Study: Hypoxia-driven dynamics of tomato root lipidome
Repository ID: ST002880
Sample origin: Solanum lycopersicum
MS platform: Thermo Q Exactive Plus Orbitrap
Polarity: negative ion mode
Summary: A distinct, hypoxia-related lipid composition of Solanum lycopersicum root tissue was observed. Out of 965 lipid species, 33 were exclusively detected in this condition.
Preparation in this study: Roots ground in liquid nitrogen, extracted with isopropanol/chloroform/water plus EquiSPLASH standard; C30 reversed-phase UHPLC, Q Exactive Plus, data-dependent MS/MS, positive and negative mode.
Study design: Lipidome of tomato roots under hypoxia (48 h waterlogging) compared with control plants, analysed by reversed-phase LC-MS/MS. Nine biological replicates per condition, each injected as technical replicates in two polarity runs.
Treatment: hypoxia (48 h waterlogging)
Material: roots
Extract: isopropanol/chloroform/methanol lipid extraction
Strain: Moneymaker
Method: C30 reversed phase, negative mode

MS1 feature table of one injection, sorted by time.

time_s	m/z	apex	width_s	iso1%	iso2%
655	146.922	1.2e5	11	-	-
655	112.981	9.1e4	12	-	-
656	698.477	3.7e5	18	50	-
658	885.422	5.6e4	14	64	26
659	113.925	1.7e5	4	-	-
660	146.922	1.2e5	24	-	-
662	113.925	2.2e5	2	-	-
662	117.918	1.3e5	8	-	-
663	116.920	4.6e5	3	-	-
663	112.946	7.9e4	5	-	-
665	769.503	2.1e5	7	51	13
665	774.529	2.0e5	9	-	-
665	113.023	1.2e5	6	-	-
666	149.936	3.7e5	13	4	-
666	113.925	2.7e5	4	-	-
666	142.928	2.1e5	32	-	-
666	112.980	1.2e5	10	-	-
666	112.981	9.3e4	4	-	-
666	829.511	7.1e4	6	78	25
666	768.509	7.0e4	6	-	-
666	732.491	6.4e4	10	31	-
668	767.506	2.3e5	7	-	-
668	487.379	3.1e5	7	42	7
668	740.488	1.6e5	7	54	16
668	131.914	1.2e5	31	-	-
669	838.561	3.3e5	9	53	15
669	450.367	7.6e4	7	-	-
669	563.357	7.2e4	5	-	-
669	113.023	1.0e5	3	-	-
669	131.070	6.2e4	142	-	-
671	449.364	1.8e5	9	-	-
671	113.925	2.9e5	7	-	-
671	117.918	1.7e5	10	-	-
671	100.924	1.6e5	18	-	-
671	131.914	1.3e5	8	-	-
671	113.023	1.2e5	3	-	-
671	112.980	9.8e4	14	-	-
672	149.936	3.6e5	26	-	-
672	780.518	7.9e4	7	48	16
673	870.526	9.7e4	10	62	-
674	748.514	2.9e5	8	37	30
674	158.968	5.6e4	17	-	-
675	777.539	7.4e4	18	-	-
675	858.468	7.1e4	18	59	-
677	117.918	1.9e5	5	-	-
678	117.935	4.3e5	21	-	-
678	113.925	3.4e5	3	-	-
678	160.973	2.7e5	27	-	-
678	113.023	1.7e5	6	-	-
678	731.487	1.5e5	11	52	-
678	130.928	1.1e5	28	-	-
678	293.176	8.4e4	46	-	-
678	118.935	5.9e4	20	-	-
679	101.932	2.0e5	28	9	7
679	100.925	2.0e5	11	-	-
679	131.914	1.5e5	3	-	-
680	724.493	2.2e5	8	48	15
680	117.918	2.2e5	9	-	-
680	146.921	1.1e5	12	-	-
680	194.082	7.9e4	205	-	-
680	133.922	2.9e5	28	-	-
680	114.933	1.9e5	28	-	-
680	134.893	1.8e5	12	-	-
680	147.920	9.0e4	89	-	-
680	160.917	8.8e4	25	-	-
680	218.877	7.3e4	15	-	-
681	101.940	8.5e4	11	-	-
681	158.990	8.2e4	9	-	-
681	795.528	6.1e4	8	-	-
681	101.923	5.7e4	14	-	-
682	112.987	1.3e5	12	-	-
683	112.945	1.4e5	4	-	-
683	160.934	6.0e4	7	-	-
683	118.923	3.0e5	5	-	-
683	142.928	2.9e5	19	-	-
683	112.981	1.5e5	10	-	-
683	118.925	9.9e4	6	-	-
683	303.898	9.4e4	7	24	-
683	134.921	6.9e4	27	-	-
683	117.924	6.9e4	19	-	-
683	728.479	6.4e4	8	-	-
683	259.901	5.6e4	7	-	-
683	180.972	5.5e4	10	-	-
684	117.935	4.7e5	8	-	-
684	117.927	4.4e5	28	-	-
684	113.925	3.5e5	8	-	-
684	258.901	2.5e5	7	-	-
684	145.930	2.2e5	13	-	-
684	817.514	2.1e5	10	50	20
684	131.914	1.6e5	7	-	-
684	112.980	1.5e5	14	-	-
684	121.028	1.5e5	58	-	-
684	173.925	1.4e5	13	-	-
684	114.988	9.7e4	14	-	-
684	200.858	9.0e4	8	-	-
684	682.488	9.0e4	10	-	-
684	213.910	7.9e4	8	-	-
684	190.920	7.8e4	13	-	-
684	199.850	7.4e4	7	-	-
684	112.989	6.7e4	12	-	-
684	128.034	5.8e4	204	-	-
685	770.498	8.0e4	10	54	18
685	224.880	7.7e4	14	-	-
685	257.908	7.3e4	10	-	-
685	162.892	6.7e4	11	-	-
685	112.988	1.6e5	14	-	-
685	113.023	1.6e5	4	-	-
685	750.507	1.3e5	6	53	17
685	221.878	8.7e4	12	-	-
685	158.990	8.1e4	7	-	-
686	116.920	4.8e5	4	-	-
687	112.946	1.6e5	11	-	-
687	112.981	1.2e5	3	-	-
687	796.513	1.1e5	7	43	-
688	248.960	1.2e5	6	-	-
688	754.540	5.5e4	8	45	-
693	693.475	6.9e4	6	35	-
693	112.945	5.9e4	4	-	-
694	602.483	8.5e4	6	41	-
695	705.472	9.5e4	7	41	-
697	889.530	1.1e5	5	49	-
698	112.946	5.5e4	5	-	-
699	112.981	5.9e4	1	-	-
700	113.023	7.9e4	3	-	-
700	112.980	6.4e4	9	-	-
701	830.573	6.6e4	9	-	-
705	889.530	1.0e5	7	58	19
706	935.520	6.5e4	6	49	37
706	947.595	5.4e4	10	59	16
709	113.988	1.9e5	18	-	-
709	959.595	4.6e5	7	55	21
709	113.023	9.6e4	3	-	-
709	856.525	5.9e4	7	58	24
710	719.487	3.0e5	11	42	9
710	578.419	7.4e4	6	40	-
711	695.562	1.9e5	6	50	13
711	112.980	8.8e4	3	-	-
711	112.945	7.9e4	5	-	-
711	112.987	6.2e4	14	-	-
711	113.023	1.3e5	3	-	-
711	112.980	7.2e4	4	-	-
712	146.922	1.3e5	35	-	-
713	669.451	3.2e5	14	44	-
713	226.978	6.5e4	12	-	-
713	112.981	8.3e4	9	-	-
714	158.990	5.6e4	11	-	-
714	113.023	1.2e5	5	-	-
715	784.514	1.9e5	7	48	12
715	112.980	9.5e4	12	-	-
715	727.554	6.8e4	5	38	-
715	100.924	6.0e4	12	-	-
715	149.936	3.3e5	33	-	-
715	886.536	2.9e5	6	63	25
715	467.330	2.5e5	7	35	31
715	790.552	1.1e5	13	23	-
715	741.472	9.6e4	15	-	-
715	581.323	6.3e4	7	35	52
716	113.988	2.8e5	9	-	-
716	814.561	7.2e4	8	56	19
716	715.456	5.8e4	12	49	-
716	726.550	1.3e5	7	-	-
717	758.498	2.8e5	10	45	-
718	859.534	2.8e5	10	51	16
718	767.532	1.7e5	6	50	16
718	112.946	8.9e4	9	-	-
719	134.893	7.9e4	6	-	-
720	429.359	7.1e4	14	36	-
720	112.946	5.8e4	4	-	-
720	116.920	2.3e5	2	-	-
720	113.024	8.4e4	5	-	-
723	113.023	8.3e4	3	-	-
724	951.234	2.2e5	6	80	72
726	113.023	8.6e4	3	-	-
726	112.980	6.4e4	10	-	-
728	134.893	2.2e5	3	-	-
728	136.890	7.3e4	11	-	-
728	838.434	5.5e4	12	-	-
729	113.023	5.5e4	3	-	-
730	561.523	7.5e4	7	42	-
731	829.566	1.6e5	6	29	-
732	146.922	1.0e5	7	-	-
734	113.023	8.9e4	7	-	-
734	831.530	1.1e5	5	49	18
734	760.558	8.5e4	7	52	20
734	100.932	4.7e5	4	-	-
735	845.428	9.6e4	9	54	25
735	767.531	7.6e4	7	-	-
735	112.980	7.3e4	12	-	-
736	598.506	2.4e5	7	36	8
738	742.503	4.3e5	8	47	14
738	666.493	1.1e5	7	43	13
739	565.320	9.0e4	6	43	10
741	519.330	2.7e5	8	30	-
741	113.024	1.0e5	5	-	-
741	112.980	1.0e5	9	-	-
742	113.023	1.4e5	4	-	-
742	753.542	4.2e5	9	41	14
742	596.490	1.1e5	7	37	-
742	103.039	1.0e5	126	-	-
742	112.980	1.0e5	10	-	-
742	710.466	6.1e4	7	60	-
743	664.477	1.9e5	5	43	-
743	756.519	9.7e4	7	-	-
745	146.922	1.2e5	17	-	-
745	835.558	7.2e4	8	65	17
746	231.931	1.4e5	63	-	-
746	116.919	3.1e5	19	-	-
746	113.987	3.0e5	5	-	-
746	771.518	1.3e5	10	-	-
747	113.925	1.3e5	34	-	-
748	768.518	6.3e4	11	-	-
749	113.023	1.3e5	5	-	-
749	756.563	1.3e5	6	45	-
750	973.611	2.6e5	8	58	17
751	707.487	1.4e5	8	52	-
751	824.549	6.3e4	7	42	-
752	859.534	2.6e5	8	49	15
752	101.932	8.6e4	22	-	-
752	113.925	1.9e5	7	-	-
752	112.980	1.3e5	8	-	-
753	776.545	1.5e5	12	55	14
753	112.945	1.5e5	9	-	-
754	113.988	4.6e5	8	-	-
754	149.936	3.4e5	48	5	-
754	709.399	1.0e5	15	-	-
754	596.425	7.5e4	14	28	-
755	145.049	1.7e5	73	-	-
755	663.409	1.3e5	12	40	-
755	116.919	4.8e5	5	-	-
756	212.910	4.0e5	15	-	-
756	226.978	3.1e5	13	6	-
756	100.924	1.3e5	21	-	-
757	145.930	1.4e5	19	-	-
757	101.932	1.1e5	9	-	-
757	248.960	6.6e4	7	-	-
757	781.547	7.4e4	6	38	-
758	117.935	3.0e5	28	-	-
758	159.978	1.7e5	19	-	-
758	786.574	1.1e5	8	42	19
758	117.927	2.9e5	25	-	-
758	112.980	1.8e5	9	-	-
758	103.039	9.5e4	25	-	-
758	130.928	8.0e4	24	-	-
758	765.527	6.7e4	11	-	-
758	160.917	6.2e4	21	-	-
758	160.978	5.8e4	19	-	-
759	118.926	7.3e4	21	-	-
760	114.933	1.2e5	22	-	-
760	112.946	1.2e5	2	-	-
761	772.514	2.0e5	9	53	-
761	133.922	1.6e5	22	-	-
761	112.988	1.5e5	34	-	-
761	258.901	1.4e5	13	-	-
761	117.918	1.2e5	32	-	-
761	683.466	1.2e5	16	-	-
761	764.523	1.1e5	12	-	-
761	131.914	9.8e4	22	-	-
761	221.878	6.9e4	37	-	-
761	145.922	4.2e5	27	10	2
761	189.920	4.1e5	19	-	-
761	156.980	3.0e5	20	-	-
761	160.973	1.9e5	18	-	-
761	142.928	1.9e5	22	-	-
761	118.923	1.5e5	19	-	-
761	138.018	1.2e5	72	-	-
761	739.541	1.1e5	8	-	-
761	794.518	8.4e4	8	-	-
761	117.018	7.4e4	85	-	-
762	752.524	3.9e5	15	42	-
762	112.945	1.4e5	3	-	-
762	681.420	1.1e5	11	42	-
762	112.989	6.4e4	21	-	-
762	784.514	2.0e5	8	46	-
762	567.427	9.9e4	12	35	-
762	101.932	9.8e4	4	-	-
762	173.925	8.4e4	21	-	-
762	176.912	7.7e4	3	-	-
763	113.023	1.6e5	5	-	-
763	793.514	1.6e5	7	-	-
763	433.369	5.4e4	20	-	-
764	112.946	1.0e5	12	-	-
764	589.372	7.9e4	5	41	-
765	248.960	1.4e5	3	-	-
766	146.922	1.3e5	89	-	-
766	764.546	1.4e5	14	41	-
767	113.023	1.2e5	1	-	-
768	100.932	3.3e5	15	-	-
770	113.024	7.3e4	4	-	-
772	802.640	5.6e4	6	-	-
774	475.379	3.0e5	15	33	-
775	113.023	8.0e4	2	-	-
778	805.570	3.2e5	16	-	-
779	806.572	5.9e4	16	-	-
779	742.540	5.8e4	2	68	-
780	756.519	9.1e4	10	53	13
781	733.503	1.4e5	6	37	13
782	113.023	8.9e4	6	-	-
783	100.932	2.3e5	2	-	-
783	891.545	1.1e5	5	59	-
786	113.988	2.3e5	3	-	-
786	112.980	7.7e4	11	-	-
788	786.530	4.8e5	7	52	16
789	149.936	3.3e5	18	-	-
789	116.919	1.8e5	10	-	-
789	112.945	8.5e4	10	-	-
789	117.935	1.0e5	8	-	-
791	790.561	3.4e5	9	48	-
793	100.932	3.1e5	10	-	-
793	642.520	1.9e5	8	-	-
793	397.369	1.7e5	10	31	-
793	691.521	8.7e4	8	-	-
794	592.529	1.5e5	10	38	8
794	529.531	9.9e4	9	-	-
794	565.510	9.5e4	13	41	-
794	103.039	9.3e4	28	-	-
794	600.521	8.4e4	7	40	-
795	112.980	1.1e5	11	-	-
795	112.946	9.5e4	2	-	-
795	987.626	1.5e5	8	60	22
796	113.988	3.2e5	6	-	-
796	149.936	3.0e5	15	-	-
796	668.509	7.5e4	7	-	-
797	717.472	1.2e5	14	51	14
798	226.978	9.2e4	6	-	-
798	786.573	8.7e4	8	46	16
798	697.482	7.0e4	22	52	-
798	121.028	1.2e5	21	-	-
798	142.928	8.8e4	17	-	-
798	673.472	6.1e4	14	-	-
799	113.023	1.3e5	5	-	-
799	812.545	5.4e4	8	56	-
799	117.935	1.7e5	13	-	-
799	112.981	1.0e5	3	-	-
799	117.018	6.1e4	19	-	-
799	147.920	6.7e4	96	-	-
800	580.495	1.1e5	8	46	9
800	113.925	1.0e5	16	-	-
800	648.482	7.4e4	6	43	-
800	145.930	5.9e4	17	-	-
801	113.024	7.6e4	3	-	-
803	221.878	6.0e4	22	-	-
803	112.945	7.1e4	7	-	-
805	145.049	1.7e5	19	-	-
805	807.530	1.2e5	5	48	12
805	224.880	6.9e4	24	-	-
806	219.878	9.2e4	27	-	-
806	112.981	7.6e4	11	-	-
806	100.932	4.8e5	12	-	-
806	222.878	1.4e5	26	-	-
806	112.980	8.0e4	9	-	-
807	116.919	2.6e5	22	-	-
807	117.935	1.6e5	9	-	-
807	113.925	1.1e5	14	-	-
807	220.877	1.0e5	21	-	-
807	863.437	6.5e4	17	72	-
807	134.893	1.1e5	17	-	-
807	113.024	8.0e4	4	-	-
807	862.553	7.2e4	7	-	-
809	121.028	9.9e4	5	-	-
809	112.946	6.7e4	3	-	-
810	854.592	1.1e5	10	54	-
810	216.879	8.8e4	23	-	-
810	717.517	3.1e5	15	-	-
810	814.434	8.0e4	14	55	-
812	103.039	9.9e4	32	-	-
814	100.932	4.0e5	4	-	-
815	112.980	7.3e4	4	-	-
817	112.980	8.2e4	5	-	-
820	113.023	9.2e4	3	-	-
821	112.980	1.0e5	8	-	-
822	702.508	1.1e5	13	52	12
822	112.946	7.4e4	5	-	-
825	773.534	2.9e5	15	48	-
826	112.981	7.7e4	5	-	-
827	975.626	2.8e5	14	50	20
827	861.550	2.8e5	7	53	16
827	112.980	8.6e4	10	-	-
827	113.024	6.2e4	4	-	-
829	800.545	7.9e4	18	47	-
829	113.023	1.2e5	4	-	-
830	112.945	8.2e4	6	-	-
832	113.023	1.2e5	2	-	-
832	987.626	8.4e4	9	54	22
832	158.990	6.1e4	22	-	-
832	248.960	1.9e5	11	-	-
833	113.925	1.2e5	9	-	-
833	117.918	8.3e4	10	-	-
834	130.928	5.7e4	12	-	-
836	103.039	1.0e5	23	-	-
836	113.988	3.8e5	17	-	-
836	134.893	1.6e5	9	-	-
837	849.550	2.8e5	8	53	15
837	113.023	1.6e5	3	-	-
837	114.988	9.1e4	14	-	-
838	708.546	9.1e4	8	-	-
838	837.574	8.0e4	8	54	22
838	112.946	1.3e5	3	-	-
839	149.936	3.4e5	42	-	-
839	443.353	1.9e5	11	29	-
840	112.981	1.5e5	8	-	-
